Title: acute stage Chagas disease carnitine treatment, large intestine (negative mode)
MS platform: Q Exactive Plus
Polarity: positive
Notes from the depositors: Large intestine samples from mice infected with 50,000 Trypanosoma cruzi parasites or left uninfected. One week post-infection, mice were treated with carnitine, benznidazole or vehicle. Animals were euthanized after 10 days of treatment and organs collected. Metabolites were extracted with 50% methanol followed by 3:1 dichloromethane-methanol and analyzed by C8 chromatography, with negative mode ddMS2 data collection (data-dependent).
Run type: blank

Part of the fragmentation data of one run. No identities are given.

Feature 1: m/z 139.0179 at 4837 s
56.9655/1.00;97.9916/0.16.

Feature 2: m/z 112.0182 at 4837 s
56.9654/0.05;69.0453/0.08;70.0656/0.06;79.9970/0.10;88.0046/0.06;89.0023/1.00;95.0243/0.25;98.0075/0.22;112.0182/0.06.

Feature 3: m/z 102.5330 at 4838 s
56.9655/1.00;59.0608/0.05;70.0132/0.36;79.0183/0.34.

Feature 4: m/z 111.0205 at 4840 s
56.9654/0.11;60.0451/0.06;78.9994/0.14;79.0182/0.11;88.0046/1.00;97.0098/0.20.

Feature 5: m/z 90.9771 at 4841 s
65.0391/0.21;73.0845/1.00;74.0462/0.15.

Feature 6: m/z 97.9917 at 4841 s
56.9654/1.00;70.0657/0.06.

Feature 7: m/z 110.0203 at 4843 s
69.0452/0.11;77.9992/0.49;87.0044/1.00;110.0203/0.05.

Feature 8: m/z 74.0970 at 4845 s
56.0502/0.42;57.0342/0.16;57.0454/0.03;74.0969/1.00.

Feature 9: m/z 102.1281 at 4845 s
56.9654/1.00;61.0080/0.10;70.0131/0.38;79.0183/0.46;88.0234/0.07;102.1281/0.10.

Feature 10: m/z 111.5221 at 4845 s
56.9655/0.15;60.0450/0.09;69.0454/0.07;70.0657/0.09;78.9992/0.12;79.0184/0.13;79.9971/0.10;88.0046/1.00;89.0023/0.60;95.0242/0.13;97.0098/0.21;98.0076/0.18.

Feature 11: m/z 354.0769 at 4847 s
62.9823/0.18;104.0084/0.09;104.9924/0.20;132.9871/0.91;146.0185/0.11;172.0343/0.04;216.0237/0.14;226.0680/0.09;244.0788/0.41;336.0649/0.28;354.0764/1.00.

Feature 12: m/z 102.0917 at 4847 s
56.9655/1.00;61.0079/0.06;70.0131/0.41;79.0183/0.41.

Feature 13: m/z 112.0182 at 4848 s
56.9655/0.05;69.0453/0.09;70.0656/0.05;79.9970/0.13;88.0045/0.08;89.0023/1.00;94.0401/0.04;95.0243/0.27;98.0075/0.23;112.0182/0.05.

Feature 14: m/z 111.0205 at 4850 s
56.9654/0.09;60.0451/0.04;78.9994/0.18;79.0182/0.07;88.0046/1.00;97.0098/0.22.

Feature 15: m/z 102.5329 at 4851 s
56.9655/1.00;70.0132/0.33;79.0184/0.42;88.0237/0.07.

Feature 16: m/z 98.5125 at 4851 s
56.0502/0.09;56.9655/1.00;57.0454/0.10;58.0293/0.04;70.0656/0.09;71.0608/0.04;81.0452/0.09;82.0656/0.08.

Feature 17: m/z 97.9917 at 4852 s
56.9655/1.00;70.0656/0.06.

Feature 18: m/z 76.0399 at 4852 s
58.0294/0.15;58.0658/1.00;59.0372/0.97;69.8782/0.05;76.0398/0.99.

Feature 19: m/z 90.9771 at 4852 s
73.0780/0.25;73.0845/1.00.

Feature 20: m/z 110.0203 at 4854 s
69.0452/0.11;72.9377/0.05;77.9992/0.52;87.0044/1.00;96.0096/0.04;110.0199/0.05.

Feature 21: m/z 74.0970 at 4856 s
56.0502/0.44;57.0342/0.18;57.0454/0.03;74.0969/1.00.

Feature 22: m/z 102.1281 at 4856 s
56.9654/1.00;61.0078/0.10;70.0131/0.43;79.0183/0.48;88.0234/0.08;102.1279/0.12.

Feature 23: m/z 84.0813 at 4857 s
55.0549/0.02;56.0501/0.23;57.0536/0.01;67.0548/0.02;84.0811/1.00.

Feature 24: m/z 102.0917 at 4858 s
56.9654/1.00;61.0079/0.10;70.0131/0.40;79.0183/0.43;88.0236/0.07;102.0914/0.05.

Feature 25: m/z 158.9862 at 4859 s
56.9654/0.20;58.9611/0.64;76.9284/0.15;76.9334/0.57;90.9769/0.46;94.9437/0.14;97.9916/0.79;106.0413/0.10;115.0471/0.22;116.0019/0.59;117.9595/1.00;117.9976/0.16;118.9674/0.04;134.0123/0.23;135.9703/0.14;136.0080/0.22;139.0181/0.11;157.0285/0.05;158.9860/0.13.

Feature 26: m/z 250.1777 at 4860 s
56.9655/0.48;70.0277/0.27;134.0323/0.64;136.0616/0.29;140.0021/0.08;148.0613/0.05;185.9279/0.05;186.0068/0.19;204.0876/0.06;227.0587/0.05;227.0951/0.08;232.0823/0.31;250.1809/1.00.

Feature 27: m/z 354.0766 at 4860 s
62.9825/0.12;104.0082/0.06;104.9923/0.20;132.9871/0.88;146.0186/0.11;172.0346/0.08;216.0236/0.12;226.0688/0.08;244.0786/0.33;336.0653/0.26;354.0762/1.00.

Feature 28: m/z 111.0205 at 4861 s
56.9655/0.13;60.0450/0.07;78.9993/0.16;79.0183/0.08;88.0046/1.00;97.0097/0.22.

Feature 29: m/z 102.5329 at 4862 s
56.9654/1.00;59.0610/0.07;70.0131/0.45;79.0183/0.37;88.0236/0.08.

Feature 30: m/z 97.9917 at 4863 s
56.9655/1.00;70.0656/0.05.

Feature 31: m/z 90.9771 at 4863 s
58.9744/0.12;65.0392/0.18;73.0845/1.00.

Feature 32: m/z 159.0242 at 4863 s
56.9654/0.21;58.9611/0.81;76.9283/0.14;76.9333/0.57;90.9769/0.54;94.9437/0.17;97.9915/0.92;106.0415/0.08;115.0468/0.15;116.0019/0.74;116.0486/0.05;117.9595/1.00;117.9975/0.17;134.0122/0.25;135.9701/0.11;136.0080/0.25;139.0177/0.16;157.0278/0.06;159.0244/0.08.

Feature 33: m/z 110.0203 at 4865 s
69.0453/0.14;72.9375/0.04;77.9992/0.51;87.0044/1.00;110.0201/0.05.

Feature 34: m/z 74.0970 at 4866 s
56.0502/0.41;57.0342/0.15;57.0454/0.03;74.0969/1.00.

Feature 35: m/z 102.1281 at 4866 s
56.9654/1.00;61.0080/0.07;70.0131/0.40;79.0183/0.44;88.0235/0.08;102.1281/0.12.

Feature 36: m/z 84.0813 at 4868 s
55.0549/0.01;56.0501/0.24;57.0534/0.01;67.0547/0.02;84.0811/1.00.

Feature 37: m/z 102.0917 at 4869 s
56.9654/1.00;61.0079/0.07;70.0131/0.38;79.0182/0.41;88.0234/0.07.

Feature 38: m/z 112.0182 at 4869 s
69.0453/0.08;70.0657/0.06;79.9970/0.12;88.0046/0.05;89.0023/1.00;95.0243/0.26;98.0075/0.24;112.0181/0.06.

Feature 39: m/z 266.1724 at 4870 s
56.9653/0.19;66.8815/0.03;95.0492/0.03;134.0327/0.04;149.0721/0.03;243.0534/0.07;243.0897/0.11;266.1722/1.00.

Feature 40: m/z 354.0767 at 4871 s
62.9823/0.20;64.9779/0.09;104.0084/0.11;104.9925/0.22;132.9871/0.88;144.0404/0.04;146.0186/0.10;216.0240/0.17;226.0686/0.10;244.0786/0.39;336.0652/0.28;354.0763/1.00.
